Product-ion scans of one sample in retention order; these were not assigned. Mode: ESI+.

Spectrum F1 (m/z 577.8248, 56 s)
MZ	70.067	110.072	111.074	129.103	130.051	147.076	183.149	211.143	227.103	231.124	235.119	236.123	244.129	245.132	266.124	302.197	323.147	330.192	331.196	348.202	365.226	399.719	408.235	436.229	442.267	447.757	456.265	456.765	458.287	476.304	509.294	509.797	564.322	568.820	569.319	577.824
relative abundance	4	51	4	5	5	29	5	4	9	9	18	3	100	13	6	3	4	12	4	4	3	3	3	5	6	4	7	3	11	4	8	5	6	6	7	36

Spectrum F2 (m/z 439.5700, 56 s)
MZ	70.066	83.061	84.044	86.098	110.071	116.071	130.052	133.062	147.077	155.095	179.119	183.150	185.161	192.102	213.086	218.096	227.102	230.113	231.119	235.118	236.100	237.127	244.127	246.134	280.118	302.198	330.190	332.695	338.192	346.190	347.192	348.206	357.150	361.196	370.196	405.163
relative abundance	15	4	5	8	100	4	8	8	13	5	4	8	6	7	9	7	16	58	6	14	4	5	19	4	6	6	12	4	6	4	7	4	5	10	6	6

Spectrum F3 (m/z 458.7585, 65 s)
MZ	84.082	86.097	102.054	129.102	130.105	132.103	139.084	141.106	155.115	164.104	169.095	186.124	197.128	198.122	200.132	210.164	213.119	214.125	216.100	222.124	240.134	243.136	244.096	258.142	297.152	298.146	309.154	312.164	315.166	321.196	339.174	340.190	357.213	443.264	450.244	450.746
relative abundance	19	7	5	100	8	18	6	6	4	7	6	15	10	5	6	6	9	6	6	6	27	16	6	13	12	6	4	5	10	4	4	6	7	6	6	6

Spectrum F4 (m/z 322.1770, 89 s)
MZ	70.068	72.082	84.083	110.072	116.071	120.082	121.081	144.078	213.122	219.151	223.108	231.125	232.128	235.119
relative abundance	5	5	5	13	5	100	5	5	11	5	18	7	5	4

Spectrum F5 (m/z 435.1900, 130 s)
MZ	143.039	153.020	161.048	162.056	171.034	179.060	189.043	190.046	195.086	197.066	198.048	207.054	208.057	217.037	225.065	226.064	229.112	235.049	236.049	243.077	247.120	248.125	253.058	255.082	257.105	275.116	276.119	293.128	294.131	303.109	321.122	322.125	336.186	339.131	433.244
relative abundance	36	10	47	6	27	54	52	3	4	4	4	100	7	4	76	4	16	11	4	10	32	5	9	6	7	23	7	90	11	13	28	4	5	18	13

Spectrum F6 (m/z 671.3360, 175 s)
MZ	115.088	168.077	186.087	198.122	226.118	227.119	258.110	259.091	276.119	281.160	282.146	299.170	356.143	373.172	374.174	396.229	486.255	623.025	653.328	654.325	671.334
relative abundance	4	3	11	6	28	4	9	7	13	4	4	16	13	100	23	5	4	4	10	4	16

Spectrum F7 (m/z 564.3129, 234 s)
MZ	70.067	101.070	169.133	194.117	211.142	212.128	215.139	216.142	230.138	231.139	248.150	261.159	289.155	291.170	308.194	309.180	316.187	319.166	327.190	337.177	409.244	537.300	547.308
relative abundance	5	3	5	8	3	7	100	11	19	3	10	10	5	15	4	16	6	4	3	5	4	6	5

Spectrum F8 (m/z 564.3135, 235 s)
MZ	70.067	101.072	126.055	164.107	169.134	194.118	195.117	212.128	215.139	216.142	230.139	231.142	248.149	261.160	289.155	291.171	308.196	309.181	310.183	316.187	319.166	337.174	391.232	409.245	537.302	547.312
relative abundance	7	4	3	5	4	9	3	10	100	10	22	3	8	9	4	13	6	16	3	6	5	6	4	4	6	4

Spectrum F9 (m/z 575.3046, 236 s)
MZ	70.067	164.108	194.118	212.127	213.129	215.139	216.142	230.139	231.142	248.148	249.159	261.161	289.154	291.171	309.183	310.183	316.186	319.165	355.184	428.732	437.734	438.238	500.749	501.259	533.282	533.784	534.288	537.299	548.288	548.789	549.294	557.295	557.793	558.300	566.795	575.308
relative abundance	7	15	23	37	5	99	13	100	19	24	5	13	6	19	44	6	7	6	5	4	17	8	7	5	24	25	5	10	18	15	5	20	12	6	6	7

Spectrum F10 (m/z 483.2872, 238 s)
MZ	70.067	84.045	86.098	98.060	101.071	126.055	126.093	167.118	169.133	183.149	184.152	195.113	211.144	212.102	212.146	215.139	216.141	230.113	294.181	308.197	309.201	312.192	313.151	316.186	329.219	365.219	391.234	392.239	409.245	410.250	421.282	426.271	440.252
relative abundance	17	3	8	5	4	7	3	4	4	30	3	8	28	3	4	100	13	6	9	20	4	9	4	4	3	4	13	3	14	4	4	7	5

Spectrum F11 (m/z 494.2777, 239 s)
MZ	70.067	86.097	98.061	126.056	167.117	169.135	183.149	184.153	195.113	211.144	212.146	215.139	216.143	230.115	294.183	308.198	312.193	316.186	389.209	389.712	390.211	391.232	392.233	409.246	421.283	426.272	434.238	437.736	438.237	438.737	466.231	491.259
relative abundance	19	15	7	9	4	4	36	7	7	34	5	100	10	4	5	20	8	5	15	9	5	9	4	12	4	5	5	49	27	9	5	6

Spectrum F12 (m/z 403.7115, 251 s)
MZ	70.067	103.056	120.082	121.085	141.103	148.061	169.098	217.136	218.138	219.151	220.154	222.129	227.106	245.117	246.121	247.146	248.147	296.162	300.174	316.167	318.184	321.200	349.195
relative abundance	17	5	100	9	15	3	19	29	4	56	7	3	4	46	7	31	5	5	8	6	9	4	3

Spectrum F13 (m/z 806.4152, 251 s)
MZ	120.082	169.099	217.135	219.151	245.116	246.119	247.146	288.173	296.163	316.168	318.184	392.187	415.238	489.239	490.242	534.312	560.276	561.280	562.307	563.310	806.416
relative abundance	7	6	14	7	100	12	11	3	4	9	9	10	7	48	14	6	17	6	11	4	21

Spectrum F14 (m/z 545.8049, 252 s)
MZ	70.068	72.082	120.082	129.103	136.076	141.104	143.119	147.114	169.099	171.114	199.110	204.135	217.136	218.138	227.104	228.109	229.157	245.130	246.133	298.178	326.174	327.178	338.691	339.190	351.205	352.209	374.174	412.223	445.248	450.275	451.274	460.750	461.252	471.228	473.243	474.248
relative abundance	19	7	30	16	9	6	30	12	11	13	27	28	100	18	75	13	5	45	7	8	54	11	15	8	51	9	14	6	12	22	7	26	12	5	13	6

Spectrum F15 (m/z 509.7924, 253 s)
MZ	86.098	87.057	102.057	112.088	120.082	138.092	141.104	155.119	175.120	183.115	199.074	200.142	211.109	216.100	226.084	227.068	228.136	244.095	245.099	253.168	288.206	305.163	312.158	322.191	323.193	324.087	339.169	340.152	341.112	357.180	358.139	401.290	409.176	435.277	436.280	471.224
relative abundance	100	11	14	13	13	14	22	19	22	78	19	52	36	35	31	13	53	94	12	24	24	37	10	51	12	12	11	12	18	20	28	14	16	51	16	12

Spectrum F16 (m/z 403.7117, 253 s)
MZ	70.067	103.055	120.082	121.086	141.103	169.098	217.136	218.139	219.151	220.153	222.128	227.105	245.116	246.120	247.147	248.149	296.164	300.171	316.170	318.182	321.199
relative abundance	17	3	100	8	16	15	30	4	52	8	3	3	38	5	27	5	4	9	4	9	3

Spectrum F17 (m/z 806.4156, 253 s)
MZ	120.082	169.099	217.135	219.151	245.115	246.119	247.146	288.173	296.162	316.168	318.183	392.186	415.238	489.239	490.242	534.313	560.275	561.281	562.307	806.414
relative abundance	8	6	15	8	100	13	12	3	4	8	9	10	7	38	11	5	13	4	7	12

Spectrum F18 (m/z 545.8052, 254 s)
MZ	70.067	86.098	110.071	120.082	129.103	130.087	136.077	141.103	143.119	147.111	171.114	199.111	204.136	217.135	218.140	226.123	227.105	228.107	229.156	245.131	256.141	263.140	326.175	327.180	338.691	339.192	340.164	351.204	352.213	374.174	450.273	451.272	460.754	461.255	471.227	473.242
relative abundance	16	11	10	37	33	8	24	10	41	15	16	26	30	100	18	8	70	11	11	42	10	8	48	11	14	11	13	38	10	9	18	11	21	14	11	20

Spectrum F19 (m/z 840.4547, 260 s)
MZ	70.067	129.102	136.075	147.077	157.133	185.166	213.160	214.162	217.133	226.120	227.103	233.129	244.129	245.130	246.134	261.124	360.194	376.223	405.732	408.193	452.227	473.278	502.275	530.285	530.784	555.772	652.344	652.846	653.346	695.350	733.874	734.379	734.880	810.447	816.435	840.454
relative abundance	3	4	24	10	4	21	32	3	12	5	4	3	100	21	3	6	4	11	3	5	3	4	4	5	5	3	15	11	5	3	10	8	4	7	8	13

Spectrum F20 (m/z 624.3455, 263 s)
MZ	86.097	102.055	156.102	183.113	200.140	201.124	202.126	211.109	228.135	229.119	244.093	305.161	311.082	322.189	357.178	358.137	435.273	471.221	477.991	540.006	548.356	558.019	622.030
relative abundance	9	4	4	18	4	60	7	6	8	20	8	4	7	9	4	4	7	3	4	9	6	3	100

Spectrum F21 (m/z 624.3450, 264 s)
MZ	86.098	183.113	201.124	229.118	244.093	477.989	540.007	558.018	622.029
relative abundance	4	6	20	6	3	4	11	4	100

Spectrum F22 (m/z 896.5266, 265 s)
MZ	199.144	342.180	455.269	456.270	472.295	486.271	583.324	584.330	601.335	653.400	654.405	681.358	698.387	699.391	700.394	781.461	782.463	896.524
relative abundance	3	8	11	4	3	4	22	8	6	8	4	4	100	41	8	18	12	31

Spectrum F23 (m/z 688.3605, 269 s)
MZ	70.066	115.087	129.103	133.058	136.071	155.087	183.151	188.070	213.085	213.123	217.132	226.123	226.153	230.113	231.118	248.152	252.130	256.148	293.182	321.182	337.222	339.191	365.218	399.203	408.190	484.246	485.248	502.261	549.646	549.988	563.275	609.344	610.347	633.865	634.358	646.887
relative abundance	8	6	11	7	7	9	11	7	14	42	10	8	7	100	17	6	7	6	14	13	23	9	13	11	7	8	8	10	15	13	6	15	9	8	6	10

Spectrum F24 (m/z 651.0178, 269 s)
MZ	70.066	72.082	120.081	121.084	129.102	141.102	169.098	186.125	199.108	216.100	217.133	218.136	219.149	220.153	227.103	240.134	243.134	244.090	245.128	247.144	248.148	298.175	316.164	317.145	318.180	326.171	333.193	337.219	374.172	375.185	445.241	471.229	473.241	544.963	545.291	545.633
relative abundance	14	5	100	11	15	21	25	8	20	5	38	4	97	20	37	4	5	8	18	48	8	5	8	7	9	21	5	4	6	5	5	4	5	4	8	4

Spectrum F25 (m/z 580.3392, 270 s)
MZ	70.067	84.082	86.097	110.072	115.087	129.102	130.067	130.105	136.075	157.133	173.131	183.146	185.126	198.123	226.118	226.153	227.122	230.151	231.171	233.128	235.142	239.150	247.108	249.163	256.144	261.123	266.125	284.137	333.171	381.700	389.184	390.187	405.730	438.247	550.334	551.342
relative abundance	24	28	50	21	16	100	13	14	53	34	11	9	12	15	47	16	9	15	15	20	14	22	10	11	12	18	10	18	9	11	17	9	10	10	20	9

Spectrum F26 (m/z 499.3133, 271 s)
MZ	70.067	72.082	86.097	115.085	118.087	127.088	129.101	155.081	157.107	183.150	185.103	192.134	197.127	211.145	217.134	231.172	239.150	240.156	256.175	265.165	274.149	279.160	296.174	297.179	313.200	313.691	314.197	327.655	327.691	328.192	339.174	370.236	382.257	409.266	410.256	413.230
relative abundance	53	12	70	14	15	18	18	27	13	46	15	12	13	18	14	56	61	44	30	100	11	30	36	10	47	52	18	15	67	45	10	11	13	20	13	21

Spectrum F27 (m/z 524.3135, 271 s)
MZ	86.097	119.048	129.067	136.075	137.079	147.076	214.155	215.138	240.098	249.160	250.163	253.166	258.108	271.177	277.154	288.203	353.180	371.192	401.288	514.371
relative abundance	8	4	4	100	10	3	5	3	6	30	5	3	10	7	10	10	3	8	10	9

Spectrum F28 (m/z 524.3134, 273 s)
MZ	86.096	91.054	102.056	119.049	129.066	129.101	136.075	137.079	147.076	175.119	214.155	215.141	240.099	249.159	250.161	253.166	258.108	271.177	277.155	288.201	371.193	401.284	514.372
relative abundance	11	4	4	5	4	8	100	13	4	3	4	4	6	26	6	6	9	7	7	8	7	8	7

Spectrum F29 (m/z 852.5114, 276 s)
MZ	852.511
relative abundance	100

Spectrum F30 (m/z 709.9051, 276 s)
MZ	706.453	707.456
relative abundance	100	75

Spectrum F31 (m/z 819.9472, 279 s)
MZ	136.075	147.076	213.160	217.134	227.102	244.129	245.131	281.124	299.134	337.224	365.220	609.340	655.342	776.427
relative abundance	5	15	5	3	4	100	15	4	5	6	8	5	4	3

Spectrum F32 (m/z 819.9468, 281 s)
MZ	136.076	147.076	185.165	212.102	213.160	226.118	227.104	244.129	245.131	281.124	299.137	337.223	355.161	365.218	412.221	454.232	609.337	655.341	736.399	736.899	737.399
relative abundance	4	17	3	3	6	12	6	100	14	4	5	9	9	10	3	4	5	4	25	17	9

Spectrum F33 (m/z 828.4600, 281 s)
MZ	129.102	136.074	147.076	185.164	212.102	213.160	217.134	226.119	227.104	233.130	244.129	245.132	246.130	261.123	337.228	357.213	365.221	376.222	406.231	473.278	521.265	521.771	609.336	643.328	655.344	724.862	810.441	811.459
relative abundance	5	9	15	4	3	11	6	4	4	3	100	20	4	4	4	4	6	4	4	4	5	3	6	7	6	4	6	4

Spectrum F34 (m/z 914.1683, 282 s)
MZ	136.075	185.166	213.160	215.139	216.141	226.115	229.155	230.114	230.155	245.115	308.195	316.186	326.207	327.210	331.165	340.161	376.223	391.229	409.248	425.249	453.248	519.297	537.306	538.311	583.329	610.353	620.339	638.347	639.356	781.889	852.479	853.476	887.973	893.429	893.927	896.427
relative abundance	15	14	27	100	14	6	20	8	7	13	9	16	88	16	5	18	8	7	11	6	10	6	10	5	7	8	9	29	8	5	9	5	5	7	7	7

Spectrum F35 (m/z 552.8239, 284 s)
MZ	86.097	101.071	129.066	136.075	137.079	147.077	175.119	193.097	194.100	197.129	199.180	214.155	215.139	221.091	222.095	240.098	242.149	243.133	249.160	253.165	258.108	271.176	288.203	289.206	334.177	353.183	371.192	372.195	384.261	401.287	402.289	484.276	514.371	515.374	529.345
relative abundance	20	5	4	86	8	3	5	100	12	4	3	7	12	35	5	8	5	12	5	8	15	13	22	4	10	6	15	4	5	23	5	3	20	7	9

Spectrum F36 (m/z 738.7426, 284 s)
MZ	70.067	86.098	129.102	136.076	183.149	185.165	195.113	211.145	213.159	217.134	226.118	229.154	230.157	245.129	261.122	326.207	327.210	340.161	376.219	408.192	441.308	453.245	700.360
relative abundance	3	6	4	18	5	16	3	4	18	8	8	51	8	6	4	100	20	17	4	3	3	7	3

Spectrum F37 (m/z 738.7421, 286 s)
MZ	70.067	86.097	129.102	136.075	185.164	213.160	217.133	226.118	229.155	230.157	245.129	261.123	326.207	327.209	340.162	341.164	376.218	408.188	425.250	453.246	634.840	700.359
relative abundance	4	4	3	16	15	19	7	12	54	8	6	3	100	22	17	4	4	3	3	5	3	3

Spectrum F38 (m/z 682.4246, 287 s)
MZ	70.066	86.097	129.102	169.133	183.149	185.164	186.167	211.143	213.159	231.170	270.179	324.230	376.214	404.727	405.228	405.728	441.307	448.278	454.259	461.269	461.771	462.274	462.778	496.807	510.803	511.303	511.806	517.811	553.348	553.848	567.344	567.845	568.346	623.886	624.387	682.426
relative abundance	24	69	25	10	44	100	12	44	49	87	13	11	11	35	24	14	25	21	10	39	20	36	18	13	88	58	19	15	15	14	51	36	14	23	21	10

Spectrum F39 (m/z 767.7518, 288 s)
MZ	199.144	245.127	326.207	342.181	360.191	376.223	473.275	474.278	572.341
relative abundance	8	5	4	3	3	11	100	19	5

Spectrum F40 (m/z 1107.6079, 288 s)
MZ	229.154	326.207	327.210	340.159	453.244	944.505	945.012	1107.607
relative abundance	15	100	17	4	4	4	4	9

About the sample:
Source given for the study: food metagenome
MS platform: maXis
Preparation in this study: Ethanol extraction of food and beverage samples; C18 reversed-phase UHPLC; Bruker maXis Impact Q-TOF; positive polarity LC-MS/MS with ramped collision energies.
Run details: material: food and beverage; extract: ethanol; method: C18 RP-UHPLC, Bruker maXis Impact Q-TOF, positive mode LC-MS/MS
Data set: Global Foodomics dataset 3500
